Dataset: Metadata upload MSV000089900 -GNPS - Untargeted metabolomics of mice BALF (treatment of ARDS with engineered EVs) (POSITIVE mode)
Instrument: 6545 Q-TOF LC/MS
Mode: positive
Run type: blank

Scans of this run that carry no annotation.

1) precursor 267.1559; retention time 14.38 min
mz: 81.034, int: 52.78
mz: 121.100, int: 68.46
mz: 176.990, int: 94.09
mz: 187.932, int: 33.64
mz: 193.044, int: 30.66
mz: 198.973, int: 37.89
mz: 216.940, int: 57.81
mz: 217.940, int: 37.92
mz: 235.047, int: 12.44
mz: 267.160, int: 100.00

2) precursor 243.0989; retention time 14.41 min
mz: 77.037, int: 39.53
mz: 88.072, int: 35.94
mz: 105.029, int: 100.00
mz: 127.004, int: 32.86
mz: 130.975, int: 46.07
mz: 178.956, int: 51.03
mz: 180.962, int: 39.48
mz: 192.935, int: 80.37
mz: 192.961, int: 54.49
mz: 210.954, int: 43.36

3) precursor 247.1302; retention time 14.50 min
mz: 57.069, int: 75.00
mz: 82.073, int: 18.03
mz: 84.959, int: 64.55
mz: 107.089, int: 30.00
mz: 136.934, int: 36.16
mz: 140.912, int: 85.45
mz: 157.895, int: 68.95
mz: 170.926, int: 100.00
mz: 173.910, int: 47.39
mz: 214.914, int: 30.08

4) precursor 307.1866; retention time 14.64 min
mz: 101.058, int: 25.90
mz: 160.990, int: 17.60
mz: 189.020, int: 21.39
mz: 224.896, int: 17.07
mz: 232.918, int: 20.51
mz: 239.934, int: 25.42
mz: 256.866, int: 18.91
mz: 256.955, int: 24.84
mz: 275.120, int: 18.51
mz: 307.188, int: 100.00

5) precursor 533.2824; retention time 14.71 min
mz: 104.107, int: 7.81
mz: 176.991, int: 38.65
mz: 195.004, int: 61.47
mz: 231.136, int: 7.29
mz: 311.155, int: 9.03
mz: 339.289, int: 15.65
mz: 441.231, int: 8.93
mz: 484.055, int: 11.09
mz: 515.266, int: 7.61
mz: 533.283, int: 100.00

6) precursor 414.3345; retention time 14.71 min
mz: 84.959, int: 7.23
mz: 114.064, int: 6.96
mz: 180.102, int: 5.64
mz: 214.248, int: 27.56
mz: 301.142, int: 9.75
mz: 349.966, int: 8.23
mz: 368.923, int: 7.75
mz: 369.382, int: 100.00
mz: 396.973, int: 8.57
mz: 411.290, int: 10.94

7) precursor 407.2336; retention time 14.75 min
mz: 154.086, int: 63.62
mz: 178.127, int: 66.36
mz: 264.981, int: 81.69
mz: 293.179, int: 40.97
mz: 295.101, int: 60.21
mz: 345.271, int: 100.00
mz: 375.172, int: 47.00
mz: 375.204, int: 66.46
mz: 389.232, int: 45.36
mz: 391.283, int: 62.26

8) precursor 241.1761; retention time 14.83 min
mz: 69.070, int: 50.20
mz: 81.070, int: 36.72
mz: 85.066, int: 51.42
mz: 97.097, int: 31.45
mz: 116.983, int: 43.48
mz: 135.079, int: 24.68
mz: 150.908, int: 41.38
mz: 169.056, int: 34.01
mz: 197.061, int: 27.39
mz: 241.176, int: 100.00

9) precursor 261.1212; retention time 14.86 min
mz: 84.956, int: 6.65
mz: 88.991, int: 8.67
mz: 137.131, int: 11.96
mz: 141.094, int: 13.77
mz: 192.885, int: 6.16
mz: 197.085, int: 100.00
mz: 199.059, int: 7.50
mz: 205.053, int: 6.88
mz: 212.917, int: 9.55
mz: 243.104, int: 6.56

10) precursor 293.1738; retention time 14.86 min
mz: 173.010, int: 5.50
mz: 215.093, int: 6.98
mz: 229.110, int: 33.81
mz: 243.088, int: 8.97
mz: 260.908, int: 5.11
mz: 260.926, int: 4.99
mz: 261.133, int: 27.27
mz: 269.910, int: 5.70
mz: 275.113, int: 5.08
mz: 293.176, int: 100.00

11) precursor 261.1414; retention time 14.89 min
mz: 66.983, int: 26.59
mz: 83.086, int: 11.25
mz: 172.882, int: 21.84
mz: 192.999, int: 16.44
mz: 197.082, int: 100.00
mz: 198.185, int: 33.81
mz: 213.023, int: 29.59
mz: 217.141, int: 11.49
mz: 234.901, int: 15.42
mz: 243.092, int: 22.08

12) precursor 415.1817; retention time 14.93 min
mz: 57.068, int: 10.45
mz: 326.174, int: 7.36
mz: 332.046, int: 6.56
mz: 334.945, int: 10.27
mz: 351.127, int: 100.00
mz: 369.135, int: 11.59
mz: 369.382, int: 50.49
mz: 370.381, int: 23.66
mz: 374.020, int: 7.23
mz: 383.141, int: 7.04
